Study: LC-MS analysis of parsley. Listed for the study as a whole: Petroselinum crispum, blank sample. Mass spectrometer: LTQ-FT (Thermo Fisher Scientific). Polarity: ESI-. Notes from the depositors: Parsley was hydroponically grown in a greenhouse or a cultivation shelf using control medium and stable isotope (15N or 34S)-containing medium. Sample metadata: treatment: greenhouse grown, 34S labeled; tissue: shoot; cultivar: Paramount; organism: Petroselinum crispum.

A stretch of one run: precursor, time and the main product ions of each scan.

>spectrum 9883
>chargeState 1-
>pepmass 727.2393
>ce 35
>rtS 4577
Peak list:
309.1921 (4%)
311.3128 (3%)
341.1382 (6%)
353.1860 (11%)
371.1545 (9%)
395.2053 (17%)
409.2178 (5%)
417.1255 (4%)
457.2551 (9%)
489.1347 (9%)
501.1816 (90%)
515.3198 (12%)
519.2421 (20%)
533.2181 (17%)
537.1455 (8%)
551.2382 (100%)
560.1866 (3%)
584.5483 (3%)
663.1405 (4%)
677.9971 (4%)
679.3193 (6%)
680.0601 (25%)
683.2341 (12%)
709.1810 (18%)

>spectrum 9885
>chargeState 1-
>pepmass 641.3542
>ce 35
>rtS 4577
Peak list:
388.3953 (4%)
623.6966 (5%)
624.3978 (100%)

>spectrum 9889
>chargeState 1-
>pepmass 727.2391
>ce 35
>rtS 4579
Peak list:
279.2404 (8%)
309.1904 (4%)
339.2529 (3%)
341.2050 (7%)
351.1198 (4%)
353.1371 (18%)
355.3683 (4%)
371.0929 (7%)
395.2266 (6%)
409.2200 (4%)
457.1882 (7%)
471.4478 (6%)
489.2514 (8%)
501.2174 (100%)
503.2508 (7%)
519.2315 (14%)
533.0369 (6%)
537.2661 (9%)
551.2604 (76%)
653.3523 (6%)
662.9718 (6%)
678.2274 (4%)
680.2175 (47%)
682.5602 (5%)
683.2182 (14%)
698.7792 (4%)
708.5320 (6%)
709.2425 (11%)

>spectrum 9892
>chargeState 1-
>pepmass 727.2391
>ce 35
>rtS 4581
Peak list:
255.2502 (8%)
268.1400 (8%)
279.2310 (15%)
280.0479 (8%)
325.9924 (9%)
341.2432 (15%)
353.3441 (21%)
354.0805 (22%)
371.2948 (11%)
395.2797 (23%)
409.2241 (22%)
447.2689 (13%)
457.2485 (13%)
501.1267 (100%)
502.2265 (73%)
515.9253 (13%)
519.4167 (28%)
533.3307 (11%)
538.2610 (13%)
551.3163 (58%)
552.2778 (83%)
681.4125 (10%)
682.3619 (9%)
683.4429 (16%)
684.3730 (21%)
696.3067 (12%)
709.0021 (30%)
710.1353 (24%)

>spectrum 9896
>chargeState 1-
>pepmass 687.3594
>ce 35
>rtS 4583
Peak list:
255.1968 (74%)
257.1014 (56%)
301.3573 (17%)
353.2576 (14%)
431.0485 (22%)
471.5287 (33%)
494.3934 (40%)
506.3593 (13%)
516.3691 (80%)
554.4031 (26%)
556.3091 (17%)
571.3892 (19%)
574.5442 (57%)
581.3120 (100%)
601.0102 (40%)
603.9669 (48%)
620.4541 (92%)
623.3829 (16%)
624.5910 (44%)
625.2538 (25%)
627.3323 (14%)
629.1645 (37%)
641.6386 (43%)
642.2930 (19%)
645.3868 (33%)
652.4998 (54%)
669.5645 (16%)
670.5423 (18%)

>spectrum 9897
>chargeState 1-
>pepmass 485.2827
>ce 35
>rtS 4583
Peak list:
280.1349 (23%)
281.2540 (24%)
414.2124 (5%)
421.9480 (26%)
423.4591 (5%)
428.3905 (12%)
429.4172 (29%)
430.3810 (31%)
431.2809 (4%)
448.0958 (4%)
450.1334 (3%)
456.3759 (8%)
468.5641 (3%)
469.4289 (13%)
470.3418 (100%)
471.3455 (60%)
472.3963 (5%)

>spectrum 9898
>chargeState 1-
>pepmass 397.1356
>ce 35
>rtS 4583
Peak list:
112.9593 (9%)
124.8467 (20%)
131.0058 (10%)
142.9814 (16%)
161.0118 (18%)
179.0497 (13%)
217.0621 (11%)
219.1549 (6%)
221.0414 (13%)
235.0722 (100%)
253.1233 (23%)
255.3067 (5%)
277.0585 (33%)
287.3098 (13%)
299.3669 (3%)
305.1717 (40%)
323.2291 (49%)
335.3806 (8%)
337.1493 (4%)
339.2478 (16%)
341.2475 (5%)
343.0479 (5%)
351.3354 (10%)
353.2572 (19%)
361.2081 (35%)
378.3898 (21%)
379.3305 (59%)
381.2125 (3%)

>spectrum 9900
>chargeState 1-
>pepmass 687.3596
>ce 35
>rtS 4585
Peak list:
213.0567 (4%)
251.1940 (4%)
270.2004 (10%)
298.3663 (7%)
326.3417 (5%)
331.0578 (5%)
383.3346 (5%)
432.2838 (4%)
471.4045 (19%)
563.4739 (5%)
581.1374 (44%)
587.6437 (8%)
588.4350 (5%)
600.2444 (14%)
618.0470 (11%)
620.0682 (9%)
624.5546 (23%)
628.4807 (11%)
641.8249 (100%)
642.5195 (8%)
649.0533 (5%)
650.6704 (6%)
652.7908 (11%)
670.2845 (8%)
678.9563 (16%)

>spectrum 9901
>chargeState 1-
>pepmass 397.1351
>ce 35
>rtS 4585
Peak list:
124.9217 (11%)
130.9380 (7%)
139.0193 (7%)
142.9951 (7%)
161.0118 (29%)
172.9905 (5%)
180.9436 (5%)
203.1266 (8%)
217.0258 (24%)
221.2191 (5%)
235.0766 (100%)
245.1848 (17%)
253.1386 (14%)
277.0321 (17%)
283.0805 (6%)
287.1158 (26%)
305.2492 (35%)
323.3843 (15%)
325.1322 (6%)
333.3919 (7%)
335.2733 (13%)
337.3353 (15%)
352.3150 (9%)
353.0245 (21%)
361.0812 (64%)
378.2246 (7%)
379.2552 (56%)
382.1133 (8%)

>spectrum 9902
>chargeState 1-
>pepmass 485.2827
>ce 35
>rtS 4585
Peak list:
280.1442 (40%)
281.2807 (19%)
387.3080 (3%)
414.2577 (4%)
421.4215 (15%)
422.3841 (50%)
423.4734 (4%)
428.3530 (11%)
429.2897 (26%)
430.4168 (25%)
456.3270 (7%)
469.2253 (41%)
470.2953 (100%)
471.4372 (41%)
472.4411 (3%)

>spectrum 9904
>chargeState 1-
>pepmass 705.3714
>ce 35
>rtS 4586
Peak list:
239.0391 (10%)
277.2976 (100%)
326.1083 (16%)
405.0903 (9%)
415.0591 (3%)
445.3582 (25%)
467.2007 (8%)
472.1451 (10%)
475.1274 (12%)
486.4659 (16%)
537.6948 (6%)
562.8287 (4%)
577.5389 (7%)
595.4148 (8%)
617.3928 (11%)
621.2586 (17%)
634.4688 (14%)
637.6227 (6%)
648.9546 (6%)
656.8698 (5%)
659.5722 (15%)
661.1855 (41%)
670.1551 (17%)
673.3300 (6%)
684.8271 (4%)
686.0316 (11%)
687.2679 (7%)
688.8993 (11%)

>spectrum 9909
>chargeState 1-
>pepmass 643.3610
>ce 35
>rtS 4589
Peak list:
211.0653 (7%)
449.3316 (6%)
545.2037 (6%)
597.3239 (4%)
623.3457 (3%)
625.4080 (100%)

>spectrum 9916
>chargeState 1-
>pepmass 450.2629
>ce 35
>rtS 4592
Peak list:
253.2330 (100%)

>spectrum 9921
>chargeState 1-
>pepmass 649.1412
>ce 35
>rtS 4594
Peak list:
251.3015 (3%)
508.1714 (4%)
573.5985 (5%)
603.2936 (3%)
604.6340 (5%)
605.2631 (100%)

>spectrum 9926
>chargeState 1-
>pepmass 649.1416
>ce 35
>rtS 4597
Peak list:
315.2436 (3%)
413.3497 (4%)
476.8549 (4%)
589.3902 (8%)
604.4719 (11%)
605.2005 (100%)

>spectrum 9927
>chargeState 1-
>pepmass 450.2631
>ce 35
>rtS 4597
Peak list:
253.2082 (100%)

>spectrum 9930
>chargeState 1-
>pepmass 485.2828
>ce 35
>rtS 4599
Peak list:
280.1649 (51%)
281.2856 (8%)
386.2036 (4%)
413.1846 (7%)
421.4240 (43%)
422.4153 (10%)
427.2292 (6%)
428.3092 (25%)
429.2570 (35%)
430.2925 (6%)
455.3177 (6%)
469.3104 (100%)
470.3225 (56%)
471.3478 (9%)

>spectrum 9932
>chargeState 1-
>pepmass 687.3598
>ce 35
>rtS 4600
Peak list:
211.1938 (5%)
281.2252 (5%)
623.4820 (100%)
641.1395 (68%)
669.4147 (6%)

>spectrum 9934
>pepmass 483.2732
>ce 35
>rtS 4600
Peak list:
152.9626 (100%)
227.1088 (61%)
245.0635 (32%)
367.3981 (4%)
393.3938 (3%)
403.3432 (3%)
417.1742 (4%)
421.2916 (7%)
423.4093 (16%)
437.4885 (4%)
439.2382 (9%)
448.2709 (6%)
449.9958 (3%)
455.2412 (7%)
465.2533 (23%)

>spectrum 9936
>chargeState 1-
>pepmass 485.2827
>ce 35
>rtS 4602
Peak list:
256.3073 (3%)
280.1299 (46%)
281.2312 (5%)
386.2640 (3%)
413.3338 (7%)
421.3707 (42%)
422.3969 (9%)
427.2494 (5%)
428.2450 (22%)
429.2508 (32%)
430.3762 (7%)
455.3282 (4%)
467.4781 (3%)
469.2920 (100%)
470.3382 (57%)
471.4232 (9%)

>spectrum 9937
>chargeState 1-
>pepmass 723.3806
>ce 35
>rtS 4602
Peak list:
397.2253 (8%)
565.6899 (3%)
677.1984 (100%)

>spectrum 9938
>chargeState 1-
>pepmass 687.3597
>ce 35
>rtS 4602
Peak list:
279.1077 (6%)
279.9465 (9%)
423.7435 (6%)
623.4290 (100%)
641.2481 (70%)
643.1037 (7%)

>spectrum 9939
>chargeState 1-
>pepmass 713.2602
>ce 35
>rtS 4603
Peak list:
311.1912 (4%)
369.2966 (18%)
383.3313 (5%)
505.2616 (100%)
506.2267 (4%)
519.2382 (25%)
523.3418 (9%)
537.3542 (91%)
538.2730 (3%)
551.2653 (5%)
698.2462 (9%)

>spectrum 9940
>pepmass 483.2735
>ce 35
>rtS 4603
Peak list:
153.0467 (11%)
227.0903 (7%)
245.1163 (3%)
255.2275 (100%)

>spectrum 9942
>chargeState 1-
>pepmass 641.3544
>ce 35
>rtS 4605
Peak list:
211.1825 (3%)
623.4359 (100%)

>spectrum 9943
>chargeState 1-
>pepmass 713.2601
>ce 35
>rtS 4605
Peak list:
311.2322 (4%)
369.2063 (18%)
383.2333 (4%)
490.0349 (4%)
505.2421 (92%)
519.3501 (25%)
523.3573 (13%)
537.2897 (100%)
538.3400 (4%)
698.3063 (13%)

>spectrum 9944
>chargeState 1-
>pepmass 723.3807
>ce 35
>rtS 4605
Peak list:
397.0543 (17%)
677.2437 (100%)
679.1501 (4%)
704.6446 (5%)

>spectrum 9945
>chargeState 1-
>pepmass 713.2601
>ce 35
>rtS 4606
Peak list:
311.2452 (6%)
369.1830 (21%)
383.2007 (7%)
505.1775 (87%)
506.2471 (30%)
519.2958 (22%)
520.2921 (9%)
523.3026 (8%)
537.2318 (100%)
538.3342 (31%)
551.3851 (7%)
552.3124 (4%)
698.2170 (7%)
699.3477 (4%)

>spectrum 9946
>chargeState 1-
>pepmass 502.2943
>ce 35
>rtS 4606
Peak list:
151.0769 (7%)
224.0851 (100%)
225.2415 (29%)
234.2889 (6%)
242.0619 (27%)
243.1786 (45%)
260.9721 (14%)
283.1813 (13%)
298.9468 (55%)
301.1717 (8%)
322.8765 (7%)
341.1996 (10%)
371.3836 (10%)
395.2441 (8%)
407.0581 (7%)
415.3259 (9%)
429.0023 (10%)
431.4461 (15%)
435.2921 (8%)
457.1856 (29%)
458.0668 (18%)
459.2496 (47%)
468.0827 (30%)
475.3398 (21%)
483.0328 (8%)
485.5145 (8%)
487.9673 (12%)
494.0542 (6%)

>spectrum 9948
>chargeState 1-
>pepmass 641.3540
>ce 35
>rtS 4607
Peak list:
211.2375 (4%)
387.2522 (4%)
623.3248 (100%)

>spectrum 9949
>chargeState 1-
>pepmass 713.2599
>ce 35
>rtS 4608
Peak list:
297.1895 (4%)
311.2220 (5%)
369.1816 (20%)
370.2005 (5%)
383.2028 (6%)
490.4207 (4%)
505.2212 (95%)
506.2125 (29%)
519.2646 (26%)
520.2768 (7%)
523.2486 (10%)
524.3395 (3%)
537.2324 (100%)
538.2955 (35%)
551.2396 (3%)
698.2604 (11%)
699.2790 (7%)

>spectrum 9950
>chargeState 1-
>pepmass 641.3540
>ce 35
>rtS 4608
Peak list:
448.1341 (5%)
624.4300 (100%)

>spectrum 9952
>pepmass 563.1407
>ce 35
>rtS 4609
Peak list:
502.2813 (100%)

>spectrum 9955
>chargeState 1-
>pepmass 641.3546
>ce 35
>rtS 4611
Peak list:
211.1148 (4%)
448.2783 (4%)
546.2911 (3%)
624.3268 (100%)

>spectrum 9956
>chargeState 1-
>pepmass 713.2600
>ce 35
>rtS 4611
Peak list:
298.2364 (4%)
344.1449 (3%)
369.3234 (17%)
370.2032 (14%)
371.2847 (4%)
384.2119 (6%)
505.1108 (27%)
506.2885 (100%)
507.2702 (27%)
519.5680 (12%)
520.3773 (21%)
521.2681 (5%)
523.3000 (7%)
524.2308 (13%)
537.4537 (32%)
538.2795 (75%)
539.2442 (31%)
670.4496 (3%)
698.7969 (12%)
699.7316 (9%)

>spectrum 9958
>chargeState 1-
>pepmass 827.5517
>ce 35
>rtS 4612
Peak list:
278.3150 (4%)
485.5503 (6%)
699.1558 (4%)
708.2453 (5%)
762.9007 (11%)
765.3298 (5%)
766.4454 (18%)
767.4504 (100%)
781.2159 (8%)
809.0777 (5%)

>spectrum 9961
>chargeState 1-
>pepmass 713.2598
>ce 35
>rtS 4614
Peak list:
255.1103 (5%)
279.1816 (12%)
297.2545 (11%)
312.0917 (4%)
369.3216 (17%)
370.1700 (13%)
371.2662 (4%)
383.1851 (4%)
505.1740 (42%)
506.2879 (100%)
507.2521 (27%)
519.3115 (7%)
520.2830 (42%)
521.2878 (10%)
524.3677 (10%)
537.2727 (35%)
538.2764 (92%)
539.2390 (41%)
552.3496 (4%)
553.2092 (3%)
697.4604 (3%)
699.2286 (7%)

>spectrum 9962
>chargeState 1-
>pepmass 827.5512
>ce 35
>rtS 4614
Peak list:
742.9940 (6%)
763.0970 (8%)
766.3514 (12%)
767.5753 (100%)
781.1469 (6%)
783.5170 (3%)

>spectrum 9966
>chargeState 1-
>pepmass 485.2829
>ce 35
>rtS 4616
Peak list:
280.1707 (40%)
281.2686 (22%)
386.2758 (4%)
413.2924 (5%)
414.4215 (4%)
421.3784 (22%)
422.4072 (36%)
423.3705 (7%)
427.3929 (3%)
428.2924 (18%)
429.2902 (37%)
430.3243 (28%)
431.2586 (3%)
456.3120 (4%)
469.3152 (55%)
470.3436 (100%)
471.3088 (44%)
472.4104 (4%)

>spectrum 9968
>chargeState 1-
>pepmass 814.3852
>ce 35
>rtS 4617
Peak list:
249.2627 (14%)
284.1134 (74%)
447.9760 (3%)
502.1420 (7%)
520.3055 (21%)
533.3196 (7%)
560.4473 (3%)
713.1502 (3%)
718.1974 (12%)
734.0949 (6%)
746.8102 (5%)
751.8692 (21%)
752.4796 (100%)
764.3696 (47%)
768.1225 (8%)
770.0437 (20%)
776.1382 (3%)
782.5424 (3%)
796.3999 (15%)
799.3249 (4%)

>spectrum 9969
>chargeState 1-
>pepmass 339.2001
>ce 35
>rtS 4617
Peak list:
170.0258 (5%)
182.9997 (100%)
183.9303 (9%)
197.0385 (8%)
279.0536 (4%)
295.2069 (7%)
297.0956 (3%)
321.1598 (27%)
323.2726 (5%)

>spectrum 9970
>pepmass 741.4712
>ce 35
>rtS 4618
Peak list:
277.2864 (14%)
279.3229 (7%)
483.2972 (9%)
505.2996 (100%)
695.0411 (4%)
723.1500 (5%)

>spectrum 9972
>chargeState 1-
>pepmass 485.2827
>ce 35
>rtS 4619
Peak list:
280.2000 (46%)
281.2324 (22%)
282.1008 (3%)
386.2376 (3%)
387.3131 (4%)
414.4003 (5%)
421.4435 (23%)
422.4010 (40%)
423.3705 (6%)
428.2162 (24%)
429.2781 (40%)
430.2968 (26%)
431.3633 (4%)
455.2894 (3%)
456.4081 (6%)
469.4410 (59%)
470.3520 (100%)
471.3533 (54%)
472.3151 (6%)
485.2873 (12%)

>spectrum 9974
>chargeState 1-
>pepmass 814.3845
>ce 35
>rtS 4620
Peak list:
249.1350 (4%)
284.1845 (31%)
456.1755 (5%)
502.3112 (3%)
520.3556 (11%)
690.1274 (4%)
734.1213 (6%)
752.4156 (100%)
762.0609 (3%)
764.3520 (36%)
770.3405 (12%)
796.4420 (3%)
799.3187 (7%)

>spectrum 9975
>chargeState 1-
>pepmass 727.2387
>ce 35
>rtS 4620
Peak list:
295.2943 (24%)
297.1109 (11%)
299.3080 (11%)
351.2398 (11%)
353.2157 (15%)
367.2949 (12%)
369.1997 (16%)
371.2842 (16%)
395.1220 (24%)
409.2072 (12%)
445.3239 (9%)
457.7768 (12%)
465.4747 (12%)
501.3590 (99%)
515.2444 (14%)
519.2003 (20%)
533.3555 (12%)
548.3781 (20%)
551.1537 (100%)
583.1705 (10%)
643.0228 (11%)
663.3094 (16%)
680.8719 (13%)
681.5121 (27%)
683.3153 (40%)
691.5771 (9%)
695.4409 (9%)
709.2223 (38%)

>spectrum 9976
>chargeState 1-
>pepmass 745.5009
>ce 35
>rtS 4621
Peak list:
256.2851 (65%)
279.3211 (96%)
280.2674 (100%)
345.1803 (5%)
390.1202 (6%)
415.2127 (25%)
416.3416 (45%)
465.1288 (6%)
466.0974 (8%)
483.5240 (6%)
489.4307 (9%)
490.3452 (13%)
494.3824 (6%)
507.3884 (42%)
508.3635 (13%)
509.2557 (38%)
602.7004 (6%)
635.0314 (7%)
669.7709 (6%)
674.3729 (5%)
682.0756 (82%)
686.4056 (15%)
687.5367 (7%)
700.8325 (12%)
702.3372 (7%)
718.1175 (7%)
724.5009 (20%)
737.7120 (6%)

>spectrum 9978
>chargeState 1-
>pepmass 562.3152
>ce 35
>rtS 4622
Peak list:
269.1512 (5%)
502.3539 (100%)

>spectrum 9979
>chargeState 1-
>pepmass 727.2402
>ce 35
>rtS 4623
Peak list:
235.1082 (7%)
267.2831 (8%)
279.2566 (16%)
280.8000 (8%)
291.2214 (14%)
323.3037 (9%)
339.0332 (11%)
340.6674 (10%)
353.2361 (13%)
367.3281 (7%)
368.3243 (10%)
371.2687 (8%)
394.9693 (6%)
439.4355 (7%)
457.1918 (8%)
485.1332 (7%)
501.1793 (71%)
515.1382 (9%)
519.2523 (24%)
533.2587 (14%)
537.4025 (9%)
551.3357 (100%)
629.0071 (6%)
643.2205 (18%)
683.2874 (43%)
708.3534 (11%)
709.3231 (33%)
710.3754 (15%)

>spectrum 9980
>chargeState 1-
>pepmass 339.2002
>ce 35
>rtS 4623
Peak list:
169.9273 (7%)
183.0393 (100%)
183.9762 (7%)
197.1298 (8%)
198.0995 (5%)
239.0844 (8%)
253.2195 (3%)
279.0098 (4%)
282.3088 (3%)
295.2009 (9%)
321.2831 (21%)

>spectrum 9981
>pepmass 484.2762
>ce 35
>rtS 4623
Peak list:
152.9970 (4%)
255.2196 (20%)
256.2715 (14%)
280.2300 (43%)
386.1770 (3%)
413.3164 (7%)
421.4658 (47%)
427.2401 (5%)
428.3532 (29%)
429.2695 (30%)
455.3029 (7%)
469.3409 (100%)
470.3893 (39%)

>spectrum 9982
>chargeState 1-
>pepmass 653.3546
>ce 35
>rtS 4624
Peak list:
210.9914 (3%)
223.2343 (12%)
393.0710 (4%)
399.2239 (9%)
410.1078 (3%)
417.3442 (12%)
551.1603 (3%)
609.3650 (15%)
635.4057 (100%)
